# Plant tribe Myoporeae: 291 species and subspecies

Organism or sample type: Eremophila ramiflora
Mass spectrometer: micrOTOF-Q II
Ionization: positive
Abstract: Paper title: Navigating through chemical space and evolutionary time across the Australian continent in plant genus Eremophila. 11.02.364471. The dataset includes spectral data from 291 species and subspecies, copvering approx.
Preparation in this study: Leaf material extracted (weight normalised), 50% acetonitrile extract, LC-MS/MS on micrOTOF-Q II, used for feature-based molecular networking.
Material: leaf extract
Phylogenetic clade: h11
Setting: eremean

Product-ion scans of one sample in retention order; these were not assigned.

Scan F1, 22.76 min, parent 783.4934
mzs = [95.087, 109.101, 121.102, 123.117, 135.114, 147.116, 149.132, 163.147, 175.145, 271.241, 287.237, 289.252, 290.249, 307.267, 391.241, 477.245, 495.247, 765.493]
intensities = [15, 10, 13, 12, 14, 10, 16, 17, 15, 58, 17, 100, 22, 22, 12, 10, 14, 11]

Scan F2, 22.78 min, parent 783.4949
mzs = [95.083, 107.082, 109.100, 123.118, 135.117, 163.146, 271.240, 272.251, 287.239, 289.252, 290.250, 307.263, 355.229, 391.287, 459.238, 495.256, 496.260, 783.499]
intensities = [12, 10, 17, 12, 17, 15, 100, 12, 13, 97, 28, 18, 12, 14, 10, 18, 10, 44]

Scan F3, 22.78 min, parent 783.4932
mzs = [81.069, 95.084, 135.117, 149.130, 161.133, 177.160, 189.162, 271.240, 272.243, 287.233, 289.252, 290.254, 307.263, 391.251, 495.252, 495.343, 765.477, 783.500]
intensities = [14, 13, 16, 16, 25, 12, 13, 83, 26, 17, 100, 28, 17, 14, 22, 11, 20, 36]

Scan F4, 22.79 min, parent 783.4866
mzs = [95.082, 109.103, 121.098, 149.130, 161.133, 175.148, 187.152, 201.167, 215.172, 271.242, 272.242, 287.232, 289.250, 290.254, 307.266, 477.249, 495.252, 765.475]
intensities = [10, 10, 10, 18, 8, 11, 8, 8, 8, 56, 20, 16, 100, 25, 23, 10, 8, 9]

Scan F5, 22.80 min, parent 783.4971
mzs = [95.085, 109.101, 121.100, 135.115, 147.112, 149.134, 161.134, 163.166, 271.241, 272.245, 287.237, 289.249, 290.251, 307.258, 495.273, 680.527, 765.480, 783.498]
intensities = [10, 8, 10, 10, 12, 12, 10, 8, 58, 19, 19, 100, 32, 13, 10, 9, 11, 24]

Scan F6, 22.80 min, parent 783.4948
mzs = [121.102, 135.120, 147.114, 163.145, 175.153, 189.169, 215.181, 271.241, 272.244, 287.244, 289.250, 290.256, 290.319, 307.258, 355.225, 495.246, 765.507, 783.484]
intensities = [15, 12, 8, 17, 12, 9, 23, 58, 18, 17, 100, 11, 9, 15, 9, 10, 13, 33]

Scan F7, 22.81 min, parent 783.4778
mzs = [95.084, 109.100, 135.119, 147.112, 269.221, 271.238, 272.241, 287.231, 289.253, 290.251, 307.258, 308.268, 373.237, 391.246, 459.239, 495.255, 765.484, 766.495]
intensities = [20, 15, 14, 14, 11, 75, 15, 14, 100, 23, 19, 13, 12, 11, 12, 15, 12, 11]

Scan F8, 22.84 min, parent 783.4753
mzs = [109.101, 121.101, 123.114, 135.119, 149.134, 163.144, 187.149, 271.239, 272.245, 287.238, 289.249, 290.251, 307.269, 391.243, 477.315, 495.254, 765.487, 766.499]
intensities = [21, 11, 11, 20, 13, 11, 10, 52, 23, 18, 100, 13, 11, 12, 9, 12, 29, 13]

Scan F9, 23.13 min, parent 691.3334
mzs = [203.177, 205.150, 289.177, 347.256, 357.095, 358.100, 359.100, 398.219, 453.283, 462.405, 691.343]
intensities = [6, 5, 12, 29, 77, 10, 7, 5, 7, 6, 100]

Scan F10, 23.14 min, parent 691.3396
mzs = [109.103, 259.217, 267.235, 289.276, 319.236, 327.049, 341.314, 347.253, 348.272, 349.263, 357.096, 358.102, 453.285]
intensities = [8, 6, 7, 6, 6, 6, 7, 36, 6, 8, 100, 16, 8]

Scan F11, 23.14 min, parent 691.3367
mzs = [109.102, 119.954, 137.123, 161.134, 201.153, 203.182, 243.160, 343.190, 347.255, 348.264, 357.097, 358.096, 453.276, 500.716, 691.343]
intensities = [6, 7, 6, 6, 6, 8, 7, 7, 14, 6, 100, 39, 11, 6, 87]

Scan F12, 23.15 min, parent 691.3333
mzs = [287.220, 289.198, 343.241, 347.249, 349.255, 357.096, 358.095, 358.161]
intensities = [7, 7, 6, 23, 8, 100, 14, 8]

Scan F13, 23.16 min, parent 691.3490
mzs = [137.061, 162.124, 163.152, 289.262, 347.258, 357.093, 358.100, 453.292, 454.298, 691.339]
intensities = [16, 6, 7, 7, 21, 89, 19, 7, 10, 100]

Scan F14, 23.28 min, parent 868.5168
mzs = [593.497]
intensities = [100]

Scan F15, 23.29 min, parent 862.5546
mzs = [95.082, 123.126, 215.203, 271.243, 289.258, 331.254, 349.267, 351.272, 393.275, 453.338, 741.548, 759.615, 827.506, 828.511, 845.533, 845.841, 846.534, 847.547]
intensities = [6, 7, 5, 12, 8, 22, 55, 6, 5, 6, 6, 9, 5, 6, 100, 6, 51, 18]

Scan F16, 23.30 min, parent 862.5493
mzs = [271.245, 289.247, 331.267, 332.270, 349.272, 350.264, 367.408, 393.257, 453.281, 497.291, 741.517, 742.520, 759.504, 786.469, 828.636, 845.537, 846.540, 847.538]
intensities = [9, 8, 14, 6, 39, 11, 6, 12, 8, 9, 9, 11, 6, 6, 6, 100, 53, 17]

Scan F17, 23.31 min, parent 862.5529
mzs = [118.076, 271.240, 289.248, 331.257, 349.267, 350.280, 393.259, 453.280, 497.283, 741.525, 742.549, 742.722, 759.553, 785.563, 827.503, 845.533, 846.536, 847.554]
intensities = [6, 16, 10, 21, 42, 8, 7, 9, 7, 16, 10, 7, 13, 6, 7, 100, 57, 12]

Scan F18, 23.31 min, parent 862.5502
mzs = [135.115, 271.243, 289.267, 331.274, 349.272, 367.272, 375.260, 497.301, 723.608, 741.531, 742.549, 759.603, 845.529, 845.790, 846.536, 847.520, 847.614, 862.560]
intensities = [8, 13, 9, 22, 35, 12, 9, 8, 7, 10, 11, 10, 100, 10, 53, 16, 12, 8]

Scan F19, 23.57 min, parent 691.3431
mzs = [121.102, 179.150, 288.243, 347.249, 357.095, 358.099, 359.100, 458.820, 691.346]
intensities = [6, 6, 6, 21, 73, 19, 6, 5, 100]

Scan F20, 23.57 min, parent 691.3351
mzs = [203.193, 347.255, 357.095, 358.098, 358.141, 359.072, 535.272]
intensities = [7, 12, 100, 9, 11, 5, 6]

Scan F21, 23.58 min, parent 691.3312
mzs = [141.153, 222.175, 239.111, 347.256, 357.099, 358.096, 359.103, 441.367, 691.336]
intensities = [6, 6, 6, 18, 90, 22, 6, 5, 100]

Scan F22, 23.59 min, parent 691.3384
mzs = [123.117, 182.135, 347.258, 357.092, 358.097, 427.984, 691.343]
intensities = [5, 7, 20, 98, 26, 7, 100]

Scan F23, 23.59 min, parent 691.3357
mzs = [105.071, 203.181, 213.169, 270.226, 347.276, 348.266, 357.096, 357.170, 358.093, 453.298, 675.437, 691.340]
intensities = [4, 6, 4, 5, 14, 7, 79, 11, 22, 5, 4, 100]

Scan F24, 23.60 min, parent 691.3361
mzs = [203.183, 287.238, 347.247, 357.095, 358.099, 358.182]
intensities = [6, 7, 16, 100, 18, 7]

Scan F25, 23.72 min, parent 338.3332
mzs = [69.069, 71.085, 81.070, 83.086, 85.099, 86.061, 95.086, 97.100, 100.075, 107.085, 109.101, 111.080, 111.118, 114.091, 121.103, 125.093, 128.107, 135.118]
intensities = [83, 33, 43, 100, 31, 32, 56, 95, 57, 33, 38, 32, 49, 36, 33, 33, 30, 28]

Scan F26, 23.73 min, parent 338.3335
mzs = [69.070, 71.086, 81.068, 83.086, 85.101, 86.060, 95.085, 97.063, 97.101, 100.075, 109.098, 111.082, 111.117, 114.091, 121.100, 128.108, 135.117, 149.131]
intensities = [61, 47, 50, 100, 31, 24, 52, 23, 93, 48, 40, 28, 34, 47, 29, 38, 34, 33]

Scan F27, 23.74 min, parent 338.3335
mzs = [69.069, 71.085, 81.070, 83.085, 85.100, 86.059, 95.086, 97.065, 97.101, 100.075, 109.102, 111.080, 111.116, 114.090, 121.102, 128.106, 135.120, 149.132]
intensities = [65, 45, 50, 100, 25, 22, 73, 33, 75, 43, 25, 31, 28, 39, 24, 22, 23, 23]

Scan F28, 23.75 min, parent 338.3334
mzs = [69.070, 71.084, 81.070, 83.085, 85.103, 86.060, 95.085, 97.065, 97.101, 100.076, 109.100, 111.080, 111.116, 114.090, 121.101, 128.105, 135.115, 149.132]
intensities = [63, 39, 27, 100, 20, 21, 33, 24, 65, 37, 26, 31, 36, 31, 27, 23, 26, 19]

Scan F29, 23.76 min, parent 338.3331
mzs = [69.069, 71.086, 81.070, 83.085, 85.100, 95.085, 97.063, 97.101, 100.075, 107.084, 109.099, 111.080, 111.115, 114.092, 121.102, 125.094, 128.106, 135.116]
intensities = [72, 42, 41, 100, 26, 39, 21, 66, 44, 23, 23, 25, 43, 28, 28, 20, 21, 33]

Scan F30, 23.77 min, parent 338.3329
mzs = [69.069, 71.085, 81.069, 83.085, 85.101, 86.059, 93.069, 95.083, 97.064, 97.100, 100.077, 109.100, 111.081, 111.116, 114.091, 121.100, 135.117, 149.133]
intensities = [81, 40, 40, 90, 27, 21, 23, 58, 22, 100, 43, 37, 29, 52, 38, 39, 32, 29]

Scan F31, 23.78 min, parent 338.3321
mzs = [67.053, 69.069, 71.086, 81.070, 83.085, 85.101, 95.086, 97.064, 97.101, 100.074, 107.087, 109.102, 111.079, 111.117, 114.091, 121.101, 135.117, 149.132]
intensities = [19, 66, 32, 33, 100, 19, 33, 27, 76, 42, 17, 25, 29, 23, 33, 27, 28, 21]

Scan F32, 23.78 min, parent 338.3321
mzs = [69.070, 71.084, 81.068, 83.085, 85.101, 86.059, 93.070, 95.085, 97.066, 97.102, 100.075, 109.100, 111.080, 111.116, 114.091, 121.101, 135.117, 149.133]
intensities = [58, 34, 47, 100, 29, 21, 19, 48, 18, 58, 36, 27, 25, 42, 36, 28, 31, 26]

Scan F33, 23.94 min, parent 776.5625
mzs = [271.239, 289.220, 331.250, 349.270, 393.266, 394.266, 411.272, 454.371, 698.764, 723.524, 758.495, 759.540, 760.535, 760.621, 761.552]
intensities = [9, 5, 7, 13, 5, 6, 6, 5, 5, 5, 5, 100, 39, 22, 16]

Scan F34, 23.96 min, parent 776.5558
mzs = [123.114, 175.150, 271.240, 307.261, 333.280, 349.280, 350.268, 385.280, 393.328, 411.285, 453.317, 493.936, 741.523, 759.539, 760.541, 761.546, 761.664, 762.553]
intensities = [4, 5, 8, 6, 4, 20, 4, 5, 6, 7, 5, 5, 5, 100, 57, 14, 5, 4]

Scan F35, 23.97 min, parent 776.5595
mzs = [123.115, 175.140, 271.251, 307.266, 331.275, 349.275, 350.279, 367.281, 377.275, 393.264, 411.267, 723.535, 741.509, 741.641, 759.534, 760.544, 760.648, 761.555]
intensities = [7, 4, 8, 4, 8, 12, 7, 6, 4, 5, 9, 4, 4, 4, 100, 48, 15, 13]

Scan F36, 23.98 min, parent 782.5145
mzs = [189.195, 195.169, 257.245, 289.248]
intensities = [100, 90, 78, 84]

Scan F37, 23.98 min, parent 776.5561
mzs = [93.070, 135.124, 259.252, 271.244, 289.250, 331.260, 349.267, 350.279, 367.288, 393.257, 393.310, 411.279, 741.517, 759.235, 759.532, 760.539, 761.534, 762.535]
intensities = [4, 4, 4, 3, 5, 7, 13, 7, 3, 6, 3, 4, 6, 4, 100, 55, 10, 4]

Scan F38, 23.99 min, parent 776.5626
mzs = [175.158, 259.238, 271.239, 289.247, 307.252, 331.256, 349.299, 350.282, 393.258, 412.333, 741.523, 742.528, 742.606, 759.533, 759.757, 760.539, 760.797, 761.541]
intensities = [3, 3, 7, 4, 4, 7, 14, 10, 7, 3, 6, 4, 3, 100, 9, 63, 4, 13]

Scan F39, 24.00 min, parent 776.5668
mzs = [135.117, 175.151, 260.249, 270.244, 331.255, 345.194, 349.276, 367.278, 368.262, 411.272, 521.663, 726.465, 741.484, 759.531, 759.865, 760.537, 761.552, 762.563]
intensities = [3, 4, 3, 4, 4, 3, 18, 5, 3, 5, 3, 4, 4, 100, 4, 69, 18, 3]

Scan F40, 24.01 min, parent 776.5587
mzs = [81.074, 109.099, 147.149, 271.246, 307.264, 331.255, 349.268, 350.278, 367.280, 393.259, 723.515, 741.517, 759.531, 759.779, 759.850, 760.541, 761.539, 761.628]
intensities = [4, 5, 4, 8, 6, 9, 18, 4, 6, 6, 4, 6, 100, 6, 4, 52, 16, 10]

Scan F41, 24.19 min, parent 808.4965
mzs = [341.329, 721.536, 722.571, 808.507]
intensities = [10, 8, 8, 100]

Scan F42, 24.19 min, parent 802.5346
mzs = [83.083, 95.089, 121.103, 163.142, 175.145, 271.240, 272.243, 289.250, 290.249, 375.238, 393.266, 394.262, 497.258, 681.491, 699.512, 785.514, 786.516, 787.516]
intensities = [6, 6, 7, 8, 15, 86, 14, 62, 13, 6, 13, 7, 9, 8, 6, 100, 52, 26]

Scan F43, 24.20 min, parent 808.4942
mzs = [231.257, 808.502]
intensities = [8, 100]

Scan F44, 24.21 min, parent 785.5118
mzs = [81.070, 95.084, 109.102, 123.114, 135.121, 147.119, 149.131, 175.146, 191.178, 201.158, 271.245, 272.242, 289.253, 290.255, 393.260, 497.280, 681.497, 785.518]
intensities = [18, 27, 12, 10, 11, 15, 17, 19, 9, 18, 100, 17, 99, 24, 24, 14, 10, 46]

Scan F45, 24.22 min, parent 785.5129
mzs = [95.085, 109.101, 121.102, 123.115, 135.115, 147.118, 149.133, 163.149, 175.145, 215.178, 271.240, 289.253, 290.253, 375.254, 393.264, 497.259, 498.268, 767.506]
intensities = [17, 12, 15, 10, 17, 13, 15, 20, 10, 12, 100, 68, 19, 10, 22, 14, 13, 9]

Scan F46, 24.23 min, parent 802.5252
mzs = [95.082, 121.102, 161.130, 175.146, 215.179, 271.241, 272.242, 289.249, 290.256, 393.263, 497.267, 663.507, 664.487, 681.513, 682.509, 785.509, 786.513, 787.531]
intensities = [12, 10, 8, 8, 8, 69, 11, 92, 12, 17, 15, 7, 8, 7, 8, 100, 64, 27]

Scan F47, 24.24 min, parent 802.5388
mzs = [109.099, 123.115, 135.117, 161.131, 215.177, 271.238, 272.248, 289.250, 290.256, 393.269, 394.278, 497.270, 681.500, 785.514, 786.521, 786.710, 787.519, 787.657]
intensities = [11, 10, 9, 11, 9, 79, 15, 72, 14, 20, 10, 19, 15, 100, 63, 10, 17, 10]

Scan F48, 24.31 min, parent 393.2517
mzs = [67.053, 81.068, 95.086, 107.086, 109.105, 119.112, 123.116, 135.112, 138.140, 147.111, 149.130, 159.118, 161.132, 175.145, 189.162, 243.200, 376.258, 377.259]
intensities = [3, 11, 9, 3, 5, 4, 7, 7, 3, 3, 3, 4, 4, 3, 3, 3, 100, 24]

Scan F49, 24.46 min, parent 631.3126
mzs = [95.083, 345.125, 357.096, 358.100, 358.153]
intensities = [5, 9, 100, 32, 6]

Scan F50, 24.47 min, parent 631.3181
mzs = [156.054, 269.269, 302.223, 305.192, 357.096, 357.203, 358.101, 358.181, 409.287, 631.322]
intensities = [4, 5, 4, 5, 100, 6, 21, 5, 4, 53]

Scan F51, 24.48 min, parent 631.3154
mzs = [123.114, 123.166, 269.216, 287.239, 357.094, 358.098, 359.110, 360.144, 581.819, 631.324]
intensities = [6, 3, 3, 4, 100, 23, 4, 3, 4, 68]

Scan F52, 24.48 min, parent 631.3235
mzs = [151.122, 357.095, 358.099, 359.103, 360.082, 631.328]
intensities = [3, 100, 16, 4, 4, 61]

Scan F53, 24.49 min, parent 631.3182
mzs = [123.117, 160.103, 232.194, 311.352, 357.095, 358.099, 359.141, 631.323]
intensities = [3, 4, 3, 3, 100, 21, 5, 82]

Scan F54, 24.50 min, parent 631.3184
mzs = [109.111, 121.102, 214.167, 287.232, 357.096, 357.221, 358.098, 631.322]
intensities = [5, 3, 3, 7, 100, 4, 15, 68]

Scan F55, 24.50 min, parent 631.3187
mzs = [269.208, 342.060, 357.097, 358.102, 375.253, 631.325]
intensities = [3, 4, 100, 22, 4, 87]

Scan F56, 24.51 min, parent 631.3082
mzs = [177.130, 199.158, 205.157, 357.096, 358.097, 533.218]
intensities = [4, 5, 4, 100, 21, 5]

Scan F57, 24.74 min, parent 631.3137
mzs = [70.061, 149.144, 198.129, 357.094, 358.103, 359.106, 631.322]
intensities = [6, 4, 6, 100, 15, 7, 69]

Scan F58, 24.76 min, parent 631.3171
mzs = [149.124, 205.189, 213.167, 287.234, 288.298, 357.098, 358.094, 358.152, 596.496, 631.321]
intensities = [6, 4, 4, 10, 6, 100, 20, 7, 5, 48]

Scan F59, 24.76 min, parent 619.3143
mzs = [275.239, 276.236, 276.271, 357.096, 357.199, 358.097, 359.102, 381.250, 418.350]
intensities = [15, 4, 4, 100, 6, 17, 6, 4, 4]

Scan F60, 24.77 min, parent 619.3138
mzs = [275.237, 357.093, 358.100, 359.104, 557.089, 619.322]
intensities = [22, 100, 19, 6, 6, 90]

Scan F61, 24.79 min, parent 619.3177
mzs = [121.099, 137.113, 275.235, 357.095, 358.107, 359.094, 519.233, 527.462, 619.322]
intensities = [3, 3, 11, 100, 17, 3, 4, 3, 67]

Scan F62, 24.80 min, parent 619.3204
mzs = [161.168, 203.171, 275.232, 276.231, 357.096, 358.095, 359.102, 381.263, 619.317]
intensities = [4, 3, 12, 4, 100, 16, 6, 4, 84]

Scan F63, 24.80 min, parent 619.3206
mzs = [275.234, 343.031, 357.093, 357.211, 358.092, 381.259, 619.325]
intensities = [14, 3, 100, 4, 32, 6, 96]

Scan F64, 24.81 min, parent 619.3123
mzs = [123.110, 275.255, 276.237, 357.095, 358.102, 381.261]
intensities = [6, 5, 9, 100, 19, 8]

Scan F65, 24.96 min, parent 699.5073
mzs = [95.084, 109.101, 121.102, 123.117, 149.130, 163.150, 175.147, 177.165, 189.156, 215.181, 271.244, 272.253, 289.251, 290.254, 307.263, 393.253, 411.277, 682.507]
intensities = [12, 23, 19, 19, 17, 18, 17, 19, 10, 16, 72, 12, 100, 28, 28, 23, 25, 12]

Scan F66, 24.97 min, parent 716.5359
mzs = [109.102, 121.101, 125.102, 135.114, 147.125, 271.241, 272.241, 289.248, 307.266, 393.261, 411.276, 412.276, 681.504, 683.522, 699.513, 700.515, 700.706, 701.529]
intensities = [5, 5, 4, 5, 5, 19, 5, 24, 10, 12, 11, 7, 10, 5, 100, 47, 4, 10]

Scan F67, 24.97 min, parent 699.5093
mzs = [95.085, 109.100, 123.119, 135.117, 147.115, 149.130, 161.131, 163.151, 201.164, 215.177, 271.239, 272.246, 289.254, 290.260, 307.262, 393.265, 411.278, 699.514]
intensities = [20, 19, 19, 21, 15, 19, 17, 17, 15, 16, 81, 19, 77, 15, 24, 34, 21, 100]

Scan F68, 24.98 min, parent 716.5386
mzs = [123.129, 137.142, 149.131, 163.145, 165.172, 271.244, 272.243, 289.253, 290.255, 307.253, 375.255, 393.257, 411.272, 681.470, 699.514, 699.728, 700.525, 701.515]
intensities = [4, 5, 4, 8, 6, 24, 8, 20, 6, 6, 5, 9, 21, 8, 100, 5, 53, 13]

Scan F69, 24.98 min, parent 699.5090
mzs = [81.073, 95.085, 123.117, 133.103, 135.116, 149.134, 163.147, 175.146, 191.187, 215.175, 271.239, 272.251, 289.252, 290.252, 307.259, 393.270, 411.274, 681.502]
intensities = [11, 19, 25, 12, 12, 14, 27, 14, 12, 19, 100, 23, 87, 19, 35, 27, 30, 14]

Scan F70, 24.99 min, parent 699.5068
mzs = [95.087, 123.113, 135.114, 147.115, 149.131, 163.145, 175.143, 189.168, 201.163, 215.180, 271.243, 272.244, 289.252, 290.252, 307.263, 393.260, 411.277, 682.523]
intensities = [18, 24, 27, 19, 35, 19, 16, 15, 19, 23, 100, 36, 82, 21, 33, 26, 26, 16]

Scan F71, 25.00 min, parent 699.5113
mzs = [95.085, 107.084, 109.103, 121.101, 123.116, 135.115, 149.132, 175.148, 189.160, 201.161, 271.241, 272.242, 289.251, 290.267, 307.263, 393.268, 411.273, 699.515]
intensities = [19, 12, 10, 12, 19, 11, 17, 15, 14, 11, 81, 21, 52, 10, 18, 21, 24, 100]

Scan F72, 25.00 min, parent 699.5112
mzs = [81.067, 95.083, 107.084, 109.101, 121.102, 123.119, 135.115, 161.132, 189.168, 215.177, 271.240, 272.244, 289.250, 290.259, 307.262, 393.262, 411.274, 699.511]
intensities = [16, 21, 18, 20, 13, 14, 15, 21, 17, 19, 100, 20, 89, 24, 25, 28, 32, 100]

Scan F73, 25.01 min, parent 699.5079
mzs = [81.070, 109.101, 121.100, 123.117, 135.120, 149.131, 161.132, 163.146, 175.143, 271.237, 272.244, 289.253, 290.258, 307.255, 393.266, 411.277, 681.523, 699.514]
intensities = [14, 11, 12, 23, 14, 21, 11, 11, 13, 79, 23, 63, 16, 12, 22, 15, 16, 100]

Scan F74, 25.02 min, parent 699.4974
mzs = [109.100, 121.100, 123.115, 135.119, 147.116, 149.132, 189.164, 215.178, 271.241, 272.247, 289.249, 290.254, 307.271, 393.263, 394.266, 411.276, 412.331, 681.517]
intensities = [12, 16, 18, 12, 16, 28, 13, 15, 100, 20, 73, 17, 12, 34, 13, 31, 13, 15]
